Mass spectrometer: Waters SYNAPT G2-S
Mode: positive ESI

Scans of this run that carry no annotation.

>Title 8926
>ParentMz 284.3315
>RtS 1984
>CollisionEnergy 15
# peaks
#1 284.3310 1.00
#2 267.0256 0.02
#3 252.0335 0.02
#4 241.0681 0.02
#5 206.1184 0.02
#6 175.1447 0.02
#7 172.1705 0.02
#8 140.9577 0.04
#9 117.0737 0.02
#10 96.9261 0.04
#11 91.0555 0.04
END

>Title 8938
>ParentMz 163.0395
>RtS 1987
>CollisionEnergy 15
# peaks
#1 159.0295 0.93
#2 133.0291 0.35
#3 126.9772 0.47
#4 125.0808 0.34
#5 121.9800 0.30
#6 121.0838 0.52
#7 116.0542 0.52
#8 111.0608 0.43
#9 110.8820 0.50
#10 107.0046 0.46
#11 99.8876 0.43
#12 93.0474 1.00
#13 90.9628 0.30
#14 82.9117 0.30
#15 75.0985 0.78
#16 74.9826 0.39
#17 64.0314 0.63
#18 60.9131 0.46
#19 55.9318 0.59
#20 51.0750 0.52
END

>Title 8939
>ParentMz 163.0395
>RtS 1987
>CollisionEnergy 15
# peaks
#1 145.0704 0.59
#2 133.0247 0.58
#3 108.0528 0.71
#4 51.9501 1.00
END

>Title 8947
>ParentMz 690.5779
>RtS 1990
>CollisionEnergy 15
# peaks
#1 673.5494 0.64
#2 617.4892 0.55
#3 537.4854 0.62
#4 483.3744 0.52
#5 453.3351 0.91
#6 413.3083 0.62
#7 323.2434 0.65
#8 301.2147 0.46
#9 263.2368 1.00
#10 203.1067 0.74
#11 200.1486 0.86
#12 191.1072 0.57
#13 189.0913 0.78
#14 178.0926 0.62
#15 173.0941 0.65
#16 163.1459 1.00
#17 151.0742 0.69
#18 150.1368 0.72
#19 137.1333 0.59
#20 109.1033 0.61
#21 107.0853 0.62
#22 95.0867 0.78
END

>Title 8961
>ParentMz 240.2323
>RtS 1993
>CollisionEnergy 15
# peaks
#1 240.2315 1.00
#2 227.1142 0.18
#3 211.8603 0.54
#4 208.0291 0.23
#5 200.0853 0.48
#6 197.0907 0.25
#7 178.9996 0.23
#8 157.0157 0.18
#9 135.0787 0.30
#10 131.0484 0.30
#11 128.0600 0.71
#12 116.1000 0.36
#13 96.0738 0.37
#14 93.8923 0.30
#15 84.9963 0.17
#16 70.8951 0.39
END

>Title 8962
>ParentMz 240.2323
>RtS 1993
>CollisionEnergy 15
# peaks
#1 240.2326 0.25
#2 165.1129 1.00
#3 152.0647 0.48
#4 109.0803 0.85
#5 105.0326 0.88
#6 95.0591 1.00
#7 91.0551 0.61
#8 79.1028 0.42
END

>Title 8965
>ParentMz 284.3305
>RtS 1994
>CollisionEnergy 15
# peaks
#1 284.3265 1.00
#2 279.8781 0.17
#3 268.1482 0.06
#4 244.1186 0.07
#5 244.0918 0.07
#6 241.1225 0.12
#7 241.0602 0.06
#8 240.2363 0.06
#9 233.2672 0.05
#10 213.1275 0.09
#11 194.1280 0.07
#12 184.1739 0.12
#13 171.0792 0.12
#14 161.0811 0.06
#15 135.0819 0.15
#16 81.0702 0.14
#17 68.9824 0.09
END

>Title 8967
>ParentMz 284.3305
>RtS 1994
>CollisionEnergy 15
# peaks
#1 284.3343 1.00
#2 284.3263 0.65
#3 274.0261 0.07
#4 214.2181 0.03
#5 193.9785 0.10
#6 185.0713 0.04
#7 184.1695 0.07
#8 180.0831 0.04
#9 180.0755 0.03
#10 166.0744 0.11
#11 156.8646 0.05
#12 140.9095 0.06
#13 126.0972 0.06
#14 98.9853 0.06
#15 85.1009 0.05
#16 67.0557 0.03
END

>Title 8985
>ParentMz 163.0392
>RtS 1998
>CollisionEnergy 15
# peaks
#1 137.0631 0.37
#2 135.0463 0.27
#3 133.9725 0.29
#4 124.8328 0.31
#5 118.9757 0.63
#6 110.0626 0.57
#7 109.0633 0.35
#8 108.9663 0.39
#9 108.0670 0.33
#10 106.0364 0.39
#11 98.0601 0.27
#12 95.0634 0.84
#13 89.0109 0.39
#14 84.0474 0.39
#15 82.0667 1.00
#16 72.8859 0.80
#17 69.9807 0.57
#18 68.0772 0.39
#19 65.0786 0.29
END

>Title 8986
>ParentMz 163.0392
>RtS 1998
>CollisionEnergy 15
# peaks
#1 163.0414 0.52
#2 160.0996 0.30
#3 150.0234 0.50
#4 148.0594 0.46
#5 141.0651 0.52
#6 137.0525 0.36
#7 135.0444 0.67
#8 120.9513 0.33
#9 105.0346 0.78
#10 92.0259 1.00
END

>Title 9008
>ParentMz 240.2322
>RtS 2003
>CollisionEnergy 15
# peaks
#1 240.2322 0.86
#2 225.0747 0.63
#3 222.7574 0.43
#4 213.1207 0.43
#5 196.0820 0.58
#6 194.0293 0.68
#7 188.8073 0.65
#8 183.0249 0.45
#9 172.0703 0.48
#10 164.1204 0.95
#11 153.0040 0.48
#12 149.1093 0.48
#13 140.0994 0.70
#14 130.9884 0.58
#15 125.0025 0.45
#16 121.9330 0.75
#17 120.9072 1.00
#18 99.9280 0.58
#19 96.0117 0.93
#20 64.0682 0.47
#21 62.8885 0.45
#22 51.8963 0.43
END

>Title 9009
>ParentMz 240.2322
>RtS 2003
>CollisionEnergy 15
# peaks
#1 240.2336 1.00
#2 208.0349 0.21
#3 181.1256 0.31
#4 163.8965 0.20
#5 144.1855 0.76
#6 113.8994 0.17
#7 100.9933 0.23
#8 92.9640 0.21
#9 81.0693 0.33
#10 77.9678 0.23
END

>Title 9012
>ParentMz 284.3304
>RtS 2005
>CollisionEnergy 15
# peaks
#1 284.3307 1.00
#2 268.2986 0.03
#3 266.0783 0.04
#4 259.3093 0.07
#5 230.9946 0.04
#6 224.0282 0.04
#7 223.9399 0.04
#8 221.1891 0.06
#9 219.8552 0.05
#10 184.1307 0.04
#11 180.0890 0.03
#12 180.0097 0.03
#13 175.1087 0.05
#14 171.1115 0.04
#15 170.9274 0.03
#16 156.0044 0.03
#17 144.9869 0.03
#18 142.9618 0.04
#19 134.9315 0.03
#20 131.0283 0.03
#21 54.0149 0.03
END

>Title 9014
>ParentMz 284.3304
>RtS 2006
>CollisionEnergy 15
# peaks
#1 284.3303 1.00
#2 254.0737 0.09
#3 252.1275 0.05
#4 251.7411 0.06
#5 250.0394 0.04
#6 244.0228 0.16
#7 227.1123 0.06
#8 210.0300 0.04
#9 178.9177 0.07
#10 173.0706 0.04
#11 161.1106 0.04
#12 140.9108 0.03
#13 132.0596 0.05
#14 106.0649 0.05
#15 68.9818 0.13
#16 67.0548 0.04
END

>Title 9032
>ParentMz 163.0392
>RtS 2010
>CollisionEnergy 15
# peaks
#1 163.0387 0.31
#2 155.0381 0.38
#3 152.9676 0.81
#4 152.8120 0.31
#5 152.0159 0.60
#6 148.1906 0.33
#7 148.1128 0.48
#8 146.8786 0.38
#9 134.0307 0.31
#10 123.0841 0.31
#11 118.0415 0.52
#12 91.1120 0.33
#13 90.9430 1.00
#14 90.0532 0.70
#15 83.1116 0.90
END

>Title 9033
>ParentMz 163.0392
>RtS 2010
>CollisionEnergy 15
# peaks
#1 163.0387 1.00
#2 122.0980 0.79
#3 120.0575 0.70
#4 92.0258 1.00
END
